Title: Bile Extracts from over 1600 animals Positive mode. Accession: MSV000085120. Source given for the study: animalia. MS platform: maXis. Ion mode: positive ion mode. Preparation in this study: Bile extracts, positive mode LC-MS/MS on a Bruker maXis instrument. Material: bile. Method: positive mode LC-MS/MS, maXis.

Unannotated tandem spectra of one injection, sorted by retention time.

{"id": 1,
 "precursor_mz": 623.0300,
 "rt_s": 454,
 "mass_to_charge": [623.034, 540.006, 558.011, 477.988, 475.981, 413.975, 455.986, 415.972, 393.966, 541.012, 331.952, 351.957, 267.942, 457.987, 292.922, 416.966, 478.980, 477.910, 329.960, 287.948, 289.918, 309.951, 333.954, 289.937, 373.954, 414.968, 394.969, 371.968, 602.003, 559.031, 291.938, 558.979, 125.985, 290.928, 538.016, 247.941],
 "relInt": [100, 94, 50, 46, 28, 23, 22, 19, 19, 18, 17, 10, 9, 9, 8, 8, 7, 7, 7, 7, 6, 6, 6, 6, 6, 6, 5, 5, 5, 5, 5, 5, 5, 5, 4, 4]}

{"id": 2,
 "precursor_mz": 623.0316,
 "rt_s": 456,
 "mass_to_charge": [540.007, 623.030, 477.986, 558.013, 475.989, 393.971, 455.985, 413.974, 415.974, 331.951, 415.938, 541.011, 245.934, 125.993, 351.955, 457.983, 391.971, 291.932, 353.950, 168.001, 290.918, 269.939, 289.939, 395.967, 371.973, 247.934, 478.974, 542.007, 352.942, 311.938, 287.961, 557.929, 248.977, 416.999, 411.975, 267.944],
 "relInt": [100, 77, 38, 30, 25, 23, 19, 18, 14, 11, 10, 9, 8, 6, 6, 6, 6, 5, 5, 5, 5, 5, 5, 5, 5, 5, 4, 4, 4, 4, 4, 4, 4, 4, 4, 3]}

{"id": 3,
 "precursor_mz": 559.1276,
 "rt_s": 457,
 "mass_to_charge": [559.129, 557.166, 225.048, 280.272, 302.059, 121.100, 242.834, 557.101, 500.330],
 "relInt": [100, 7, 2, 2, 2, 2, 2, 1, 1]}

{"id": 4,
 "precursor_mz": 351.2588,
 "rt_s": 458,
 "mass_to_charge": [184.072, 264.263, 98.983, 124.997, 265.269, 185.081, 256.266, 184.032, 95.085],
 "relInt": [100, 40, 31, 9, 8, 5, 5, 4, 3]}

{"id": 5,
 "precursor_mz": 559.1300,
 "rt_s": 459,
 "mass_to_charge": [559.131, 227.046, 357.071, 557.161, 287.015, 300.047, 299.064, 225.042, 216.913, 286.021, 301.070, 424.214, 229.026],
 "relInt": [100, 2, 2, 2, 2, 2, 1, 1, 1, 1, 1, 1, 1]}

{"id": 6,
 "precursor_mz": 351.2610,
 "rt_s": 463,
 "mass_to_charge": [184.071, 264.265, 124.999, 98.980, 265.269, 256.269, 185.087, 95.071, 265.229, 298.285],
 "relInt": [100, 68, 15, 15, 7, 5, 5, 5, 4, 3]}

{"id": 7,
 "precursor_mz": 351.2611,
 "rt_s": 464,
 "mass_to_charge": [184.072, 264.266, 98.984, 124.996, 265.259, 256.224, 143.009],
 "relInt": [100, 82, 33, 20, 12, 5, 5]}

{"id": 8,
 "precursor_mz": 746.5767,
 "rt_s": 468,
 "mass_to_charge": [184.070, 605.533, 606.552, 200.946, 226.954, 123.116, 185.081, 603.535, 216.922, 645.439, 265.256, 336.901, 206.061, 143.008, 605.427, 263.167, 606.477],
 "relInt": [100, 21, 13, 11, 11, 7, 7, 7, 6, 6, 6, 6, 5, 5, 5, 5, 5]}

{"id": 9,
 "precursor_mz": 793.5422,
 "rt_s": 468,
 "mass_to_charge": [184.073, 146.982, 542.476, 666.481, 185.071, 725.544, 605.563, 667.478, 791.530, 105.069, 165.140, 726.542, 291.980, 395.221, 396.918, 226.928, 338.261, 339.295],
 "relInt": [100, 17, 16, 15, 12, 8, 7, 6, 6, 6, 6, 6, 6, 6, 6, 6, 5, 5]}

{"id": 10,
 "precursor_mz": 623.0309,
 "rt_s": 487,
 "mass_to_charge": [540.006, 623.030, 477.986, 558.016, 393.967, 475.994, 413.971, 455.984, 331.953, 540.975, 415.968, 541.012, 351.956, 457.977, 274.937, 539.891, 393.918, 289.944, 353.932, 333.952, 416.952, 351.919, 329.957, 226.951, 290.918, 559.026, 243.941, 331.890, 395.985, 291.932, 269.940, 371.976, 206.970, 354.947, 373.949, 125.992],
 "relInt": [100, 81, 49, 39, 30, 28, 26, 23, 19, 16, 16, 14, 10, 10, 10, 10, 9, 9, 9, 8, 8, 8, 8, 7, 7, 7, 7, 7, 7, 6, 6, 6, 6, 6, 6, 6]}

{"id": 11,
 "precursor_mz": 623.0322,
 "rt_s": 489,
 "mass_to_charge": [540.004, 623.030, 477.990, 393.970, 413.978, 558.018, 455.985, 351.958, 331.957, 415.973, 475.999, 373.957, 540.996, 415.951, 539.913, 289.953, 269.938, 541.031, 291.936, 287.954, 311.935, 204.974, 455.928, 247.932, 349.969, 290.923, 602.027, 274.924, 457.986, 395.968, 391.980, 226.954, 226.981, 478.964, 309.946, 125.993],
 "relInt": [100, 89, 41, 34, 27, 27, 26, 17, 16, 15, 15, 14, 14, 14, 12, 11, 8, 7, 7, 7, 7, 7, 7, 6, 6, 6, 6, 6, 6, 5, 5, 5, 5, 5, 5, 5]}

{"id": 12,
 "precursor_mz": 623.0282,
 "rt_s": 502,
 "mass_to_charge": [540.008, 623.035, 475.994, 477.986, 558.013, 393.973, 415.976, 541.008, 455.988, 331.952, 413.970, 351.963, 333.957, 353.943, 289.938, 457.981, 373.955, 395.967, 352.944, 287.945, 478.987, 290.928, 309.952, 291.937, 204.971, 455.939, 558.975, 158.965, 349.958, 354.938, 477.912, 208.965, 456.986, 374.973, 539.872, 396.936],
 "relInt": [100, 88, 33, 33, 31, 25, 17, 14, 14, 12, 11, 10, 9, 8, 8, 8, 8, 8, 8, 6, 6, 6, 6, 6, 5, 5, 5, 5, 5, 5, 5, 5, 5, 5, 5, 4]}

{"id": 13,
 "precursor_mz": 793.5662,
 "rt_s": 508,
 "mass_to_charge": [184.070, 226.949, 320.862, 146.980, 459.218, 542.492, 185.077, 666.466, 326.893, 342.785, 760.584, 104.109, 320.827, 185.035, 605.498, 725.572, 185.002, 462.780],
 "relInt": [100, 14, 13, 10, 7, 7, 7, 7, 7, 5, 5, 5, 5, 4, 4, 4, 4, 4]}

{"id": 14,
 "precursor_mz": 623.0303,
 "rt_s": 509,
 "mass_to_charge": [623.032, 540.004, 477.990, 393.972, 455.984, 558.013, 413.979, 415.965, 475.991, 351.953, 333.947, 289.941, 540.979, 414.961, 411.978, 158.965, 395.978, 125.990, 274.932, 457.982, 226.953, 353.955, 478.999, 269.935, 559.013, 539.904, 331.947, 204.974, 309.939, 287.948, 329.956, 416.965, 391.922, 247.932, 495.988, 216.923],
 "relInt": [100, 100, 49, 35, 30, 27, 21, 20, 20, 14, 13, 10, 9, 9, 9, 8, 8, 8, 8, 8, 8, 7, 7, 7, 7, 7, 7, 6, 6, 6, 6, 6, 6, 5, 5, 5]}

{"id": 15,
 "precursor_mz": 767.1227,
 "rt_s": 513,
 "mass_to_charge": [184.073, 185.075, 226.954, 707.150, 708.163, 200.955, 186.075, 158.969, 709.077, 765.544, 226.877, 174.951, 495.968, 261.963, 291.908, 605.548, 709.138, 515.484],
 "relInt": [100, 18, 17, 11, 11, 8, 7, 7, 6, 6, 6, 5, 4, 4, 4, 4, 4, 4]}

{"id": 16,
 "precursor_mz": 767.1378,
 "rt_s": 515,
 "mass_to_charge": [767.136, 184.072, 226.947, 158.969, 200.953, 627.532, 266.097, 184.890, 185.078, 430.909, 165.023, 362.820, 725.525, 185.033, 124.998, 498.897, 289.951, 440.839],
 "relInt": [100, 100, 35, 15, 15, 10, 8, 8, 7, 6, 6, 6, 5, 5, 4, 4, 4, 4]}

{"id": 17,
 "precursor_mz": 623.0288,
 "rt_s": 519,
 "mass_to_charge": [540.007, 623.027, 477.990, 558.020, 455.999, 415.963, 393.958, 216.920, 331.953, 476.000, 289.931, 351.960, 352.949, 329.966, 541.017, 413.990, 226.955, 349.955, 540.985, 291.941, 539.892, 373.964, 475.946, 394.940, 311.940, 458.002, 411.972, 370.950, 269.931, 557.944, 414.955, 255.078, 333.932, 292.928, 351.872, 232.996],
 "relInt": [100, 74, 55, 28, 18, 17, 16, 15, 15, 14, 12, 12, 10, 9, 9, 8, 8, 7, 7, 7, 7, 6, 6, 6, 6, 5, 5, 5, 5, 5, 5, 5, 5, 4, 4, 4]}

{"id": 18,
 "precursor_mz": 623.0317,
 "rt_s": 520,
 "mass_to_charge": [623.031, 540.004, 477.992, 558.012, 393.965, 455.992, 475.991, 289.949, 415.974, 477.951, 331.956, 269.938, 540.984, 291.939, 216.923, 478.985, 185.950, 413.967, 413.997, 414.955, 267.944, 457.977, 226.947, 395.970, 158.962, 416.975, 186.960, 184.884, 333.954, 373.968, 351.950, 243.946, 329.956, 354.950, 391.975, 496.017],
 "relInt": [100, 100, 46, 33, 24, 22, 22, 17, 17, 15, 13, 12, 11, 11, 10, 10, 10, 9, 9, 9, 8, 8, 7, 7, 7, 6, 6, 6, 6, 6, 6, 6, 6, 6, 6, 6]}

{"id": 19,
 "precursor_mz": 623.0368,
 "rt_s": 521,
 "mass_to_charge": [540.007, 623.028, 558.022, 455.986, 477.991, 475.991, 393.969, 541.011, 216.922, 413.974, 351.959, 331.953, 415.979, 353.964, 274.931, 289.944, 457.987, 493.999, 226.946, 284.823, 371.967, 291.942, 373.967, 218.927, 311.950, 559.029, 290.011, 538.008, 539.886, 391.984, 602.025, 413.913, 228.973, 416.961, 329.955, 245.951],
 "relInt": [100, 74, 48, 41, 38, 31, 30, 19, 18, 17, 16, 14, 13, 11, 10, 9, 9, 9, 8, 8, 8, 8, 7, 7, 7, 6, 6, 6, 6, 6, 6, 6, 6, 6, 6, 5]}

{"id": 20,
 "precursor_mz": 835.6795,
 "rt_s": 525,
 "mass_to_charge": [184.072, 226.953, 652.604, 776.593, 146.983, 835.683, 146.966, 653.593, 200.938, 650.519, 650.588, 654.640, 778.599, 430.915, 158.957, 654.603, 294.941, 135.011, 649.542, 362.914, 270.969, 774.594, 430.867, 652.510, 284.887, 296.841, 216.928, 777.578, 99.071, 316.834, 205.994, 107.037, 291.873, 649.476, 105.067, 378.925],
 "relInt": [100, 37, 29, 23, 18, 15, 15, 13, 12, 11, 10, 9, 9, 8, 8, 8, 7, 7, 7, 6, 6, 6, 6, 6, 6, 6, 5, 5, 5, 5, 5, 5, 5, 5, 5, 5]}

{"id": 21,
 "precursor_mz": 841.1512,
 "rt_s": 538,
 "mass_to_charge": [226.951, 841.160, 362.909, 336.912, 200.949, 184.068, 158.964, 226.917, 146.981, 725.481, 294.944, 216.903, 655.568, 837.609, 430.917, 472.907, 362.844, 402.824, 498.961, 838.683, 185.057, 294.846, 447.899, 578.514, 368.853, 428.879, 124.997],
 "relInt": [100, 60, 22, 14, 14, 12, 10, 9, 9, 8, 8, 7, 7, 7, 7, 6, 6, 6, 6, 6, 6, 6, 5, 5, 5, 5, 5]}

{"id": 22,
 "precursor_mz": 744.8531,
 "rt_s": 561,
 "mass_to_charge": [200.952, 270.982, 336.925, 226.952, 404.897, 135.001, 218.911, 216.920, 184.074, 226.923, 167.081, 184.881, 202.988, 405.922, 190.934, 244.971, 342.258, 478.045, 316.199],
 "relInt": [100, 27, 22, 18, 11, 11, 11, 9, 8, 8, 7, 6, 6, 6, 6, 6, 6, 6, 5]}

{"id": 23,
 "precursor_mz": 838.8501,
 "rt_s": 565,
 "mass_to_charge": [226.953, 158.960, 294.944, 184.077, 362.919, 430.914, 227.949, 837.292, 200.955, 216.922, 336.928, 270.974, 132.987, 432.935, 703.545, 120.991, 218.995, 146.984, 498.818, 315.187, 616.820],
 "relInt": [100, 28, 15, 13, 13, 11, 7, 7, 7, 6, 5, 5, 4, 4, 4, 4, 4, 4, 4, 4, 4]}

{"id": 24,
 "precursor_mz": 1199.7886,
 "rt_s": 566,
 "mass_to_charge": [1199.782, 1197.741, 362.929, 563.228],
 "relInt": [100, 10, 3, 2]}

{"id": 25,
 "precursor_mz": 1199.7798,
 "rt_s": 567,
 "mass_to_charge": [1199.781, 1197.756, 556.751, 564.219],
 "relInt": [100, 4, 1, 1]}

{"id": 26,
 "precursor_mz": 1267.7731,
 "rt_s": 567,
 "mass_to_charge": [1199.770, 1200.774, 1201.744, 1201.810, 1200.621, 1202.797, 1267.763, 1199.613, 1201.584, 1199.541, 1199.381, 1197.785, 1198.708, 1200.543],
 "relInt": [100, 63, 16, 13, 8, 8, 7, 6, 5, 4, 4, 4, 4, 4]}

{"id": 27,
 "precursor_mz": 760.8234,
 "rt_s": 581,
 "mass_to_charge": [226.949, 216.916, 184.071, 158.967, 218.923, 420.883, 362.925, 352.907, 216.883, 200.951, 355.035, 270.972, 292.963, 322.789, 368.875, 488.863, 135.002, 270.944, 280.896, 351.945],
 "relInt": [100, 53, 33, 19, 15, 13, 11, 10, 10, 9, 6, 6, 6, 5, 5, 5, 5, 5, 4, 4]}

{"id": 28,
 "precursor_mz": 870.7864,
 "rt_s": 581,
 "mass_to_charge": [226.950, 200.944, 158.961, 362.920, 270.984, 430.891, 336.927, 294.952, 430.922, 216.919, 404.909, 362.850, 354.883, 227.952, 142.969, 107.961, 326.899, 530.856, 148.984, 299.114, 378.804, 185.073, 460.853],
 "relInt": [100, 30, 20, 13, 12, 11, 10, 9, 9, 8, 8, 6, 6, 6, 6, 6, 6, 5, 5, 5, 5, 5, 5]}

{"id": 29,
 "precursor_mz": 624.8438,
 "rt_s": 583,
 "mass_to_charge": [622.029, 226.952, 216.921, 158.962, 623.030, 540.014, 200.950, 218.916, 311.297, 393.970, 477.976, 340.350, 227.953, 414.971, 182.977, 352.891, 455.990, 622.486, 134.002, 269.940, 256.973, 351.958, 477.920, 147.999, 558.034, 227.932, 476.990, 291.919, 455.918, 475.989, 206.963, 539.963, 413.981, 622.967],
 "relInt": [100, 60, 35, 29, 25, 23, 15, 12, 11, 11, 10, 9, 9, 7, 7, 7, 7, 6, 6, 5, 5, 5, 5, 5, 5, 5, 5, 5, 4, 4, 4, 4, 4, 4]}

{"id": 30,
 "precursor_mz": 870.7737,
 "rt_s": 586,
 "mass_to_charge": [226.949, 200.950, 362.918, 216.921, 270.980, 336.920, 430.920, 270.953, 326.894, 158.940, 294.934, 227.950, 158.958, 463.002, 256.949, 404.914, 394.875, 326.932, 498.920, 213.134, 162.045, 443.043, 542.862, 264.855, 342.902, 258.948],
 "relInt": [100, 26, 15, 14, 13, 12, 11, 11, 9, 9, 8, 8, 8, 6, 6, 6, 6, 6, 6, 6, 5, 5, 5, 5, 5, 5]}
